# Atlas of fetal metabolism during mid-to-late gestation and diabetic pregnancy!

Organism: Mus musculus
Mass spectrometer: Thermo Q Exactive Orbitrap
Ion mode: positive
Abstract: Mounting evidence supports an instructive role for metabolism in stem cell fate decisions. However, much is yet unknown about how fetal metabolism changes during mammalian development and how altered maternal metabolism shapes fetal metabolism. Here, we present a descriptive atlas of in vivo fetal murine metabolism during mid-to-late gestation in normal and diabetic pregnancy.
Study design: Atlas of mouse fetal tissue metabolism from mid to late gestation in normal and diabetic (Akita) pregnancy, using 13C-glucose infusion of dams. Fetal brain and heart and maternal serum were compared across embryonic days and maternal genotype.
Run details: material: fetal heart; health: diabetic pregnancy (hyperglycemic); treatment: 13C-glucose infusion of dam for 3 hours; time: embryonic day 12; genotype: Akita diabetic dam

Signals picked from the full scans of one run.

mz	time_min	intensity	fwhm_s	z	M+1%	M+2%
177.0544	9.13	1.0e4	86	-	-	-
198.0758	9.18	4.5e4	20	-	-	-
227.2224	9.18	4.4e4	36	-	-	-
178.9925	9.18	2.5e4	20	-	-	-
215.1021	9.18	2.5e4	30	-	-	-
260.0526	9.18	1.2e4	20	-	-	-
174.0395	9.18	1.1e4	16	-	-	-
238.0917	9.18	1.0e4	42	-	-	-
333.0855	9.18	9.1e3	67	-	-	-
191.0660	9.24	1.9e5	20	1	11	-
243.0259	9.24	1.3e5	26	-	-	-
267.0564	9.24	5.8e4	20	-	-	-
264.0466	9.24	4.8e4	23	-	-	-
282.1000	9.24	4.7e4	36	-	-	-
236.0726	9.24	3.2e4	108	-	-	-
279.0663	9.24	3.1e4	23	-	-	-
484.1153	9.24	2.3e4	20	-	-	-
432.0654	9.24	1.7e4	20	-	-	-
245.0328	9.24	1.7e4	20	-	-	-
221.0114	9.24	1.5e4	20	-	-	-
153.1384	9.24	1.5e4	36	-	-	-
185.1169	9.24	9.6e3	100	-	-	-
226.1544	9.24	9.6e3	13	-	-	-
298.9921	9.24	9.5e3	17	-	-	-
454.0470	9.24	8.8e3	13	-	-	-
231.1433	9.24	8.0e3	33	-	-	-
153.0908	9.24	7.5e3	26	-	-	-
273.0363	9.29	1.4e5	23	-	-	-
308.0737	9.29	6.1e4	20	1	30	-
219.0049	9.29	5.4e4	20	-	-	-
274.0396	9.29	4.9e4	20	-	-	-
237.0154	9.29	3.5e4	20	-	-	-
275.0431	9.29	3.5e4	16	-	-	-
276.0465	9.29	3.4e4	20	-	-	-
240.9246	9.29	3.3e4	67	-	-	-
213.0475	9.29	2.9e4	20	-	-	-
290.0631	9.29	2.5e4	16	-	-	-
277.0500	9.29	2.4e4	16	-	-	-
220.0082	9.29	2.2e4	16	-	-	-
222.0148	9.29	1.7e4	13	-	-	-
317.0420	9.29	1.6e4	16	-	-	-
311.0826	9.29	1.5e4	13	-	-	-
218.1240	9.29	1.2e4	20	-	-	-
278.9844	9.29	1.1e4	20	-	-	-
294.0569	9.29	9.7e3	13	-	-	-
223.0183	9.29	9.4e3	13	-	-	-
264.1586	9.29	9.3e3	298	-	-	-
293.0532	9.29	9.2e3	13	-	-	-
313.0286	9.35	9.8e4	23	1	33	22
291.0468	9.35	5.7e4	20	-	-	-
212.1371	9.35	4.2e4	26	-	-	-
212.0503	9.35	3.2e4	57	-	-	-
408.1059	9.35	3.1e4	20	-	-	-
316.0390	9.35	3.0e4	16	-	-	-
171.0051	9.35	2.6e4	20	-	-	-
404.1113	9.35	2.6e4	20	-	-	-
416.1111	9.35	2.3e4	36	-	-	-
238.0188	9.35	1.7e4	13	-	-	-
176.9613	9.35	1.3e4	56	-	-	-
183.1014	9.35	1.1e4	316	-	-	-
134.0810	9.35	9.5e3	36	-	-	-
184.0352	9.35	9.4e3	16	-	-	-
113.0599	9.35	9.2e3	26	-	-	-
202.1068	9.35	8.3e3	555	-	-	-
279.1008	9.35	7.2e3	42	-	-	-
291.1292	9.40	2.4e5	16	1	28	14
212.0537	9.40	4.5e4	29	-	-	-
246.1330	9.40	2.4e4	132	-	-	-
365.2060	9.40	1.9e4	162	-	-	-
303.0467	9.40	1.9e4	26	-	-	-
209.9926	9.40	1.6e4	16	-	-	-
244.1173	9.40	1.6e4	138	-	-	-
257.1683	9.40	1.5e4	141	-	-	-
296.0109	9.40	1.5e4	20	-	-	-
300.9828	9.40	1.0e4	20	-	-	-
200.1279	9.40	8.9e3	548	-	-	-
300.2008	9.40	7.3e3	26	-	-	-
280.2628	9.46	2.4e5	20	1	19	-
405.0084	9.46	1.9e5	16	1	10	-
212.1296	9.46	1.6e5	23	-	-	-
589.0431	9.46	1.1e5	16	1	29	21
587.0974	9.46	8.5e4	16	1	40	-
590.1077	9.46	8.4e4	16	1	19	-
212.0573	9.46	7.7e4	36	-	-	-
337.1708	9.46	7.4e4	16	1	30	-
231.0106	9.46	6.6e4	26	-	-	-
212.0747	9.46	5.9e4	49	-	-	-
252.9926	9.46	5.9e4	23	-	-	-
228.1954	9.46	5.8e4	639	-	-	-
226.0554	9.46	4.7e4	26	-	-	-
90.0918	9.46	4.2e4	53	-	-	-
342.2012	9.46	3.9e4	84	-	-	-
504.3223	9.46	3.0e4	26	-	-	-
589.1045	9.46	2.9e4	16	-	-	-
201.1592	9.46	2.9e4	46	-	-	-
611.0251	9.46	2.9e4	16	-	-	-
243.1369	9.46	2.6e4	132	-	-	-
595.0627	9.46	2.3e4	16	-	-	-
665.0375	9.46	2.3e4	20	-	-	-
246.9846	9.46	2.2e4	30	-	-	-
